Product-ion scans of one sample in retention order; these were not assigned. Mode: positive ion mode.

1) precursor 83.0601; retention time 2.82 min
m/z 83.060 (I 100)
m/z 55.054 (I 42)

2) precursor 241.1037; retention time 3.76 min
m/z 241.104 (I 100)
m/z 72.080 (I 4)
m/z 93.070 (I 3)
m/z 69.070 (I 3)
m/z 70.065 (I 3)
m/z 84.044 (I 3)
m/z 82.065 (I 3)
m/z 121.101 (I 2)
m/z 55.054 (I 2)
m/z 84.080 (I 2)
m/z 156.065 (I 2)
m/z 159.933 (I 2)
m/z 91.867 (I 1)
m/z 81.069 (I 1)

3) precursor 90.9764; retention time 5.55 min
m/z 73.084 (I 100)
m/z 71.068 (I 4)
m/z 62.982 (I 4)
m/z 57.956 (I 2)

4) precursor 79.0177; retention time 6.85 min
m/z 56.965 (I 100)
m/z 67.510 (I 19)
m/z 58.505 (I 10)
m/z 79.021 (I 7)
m/z 76.515 (I 7)
m/z 63.998 (I 3)
m/z 53.039 (I 3)
m/z 79.017 (I 2)

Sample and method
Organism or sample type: Mus musculus
Mass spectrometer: Q Exactive
Health: uninfected
Method: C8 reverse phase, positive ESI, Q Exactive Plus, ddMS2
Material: stomach tissue
Time: 12 days
Stomach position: middle
Dataset: Mice GIMap Stomach Positive
Accession: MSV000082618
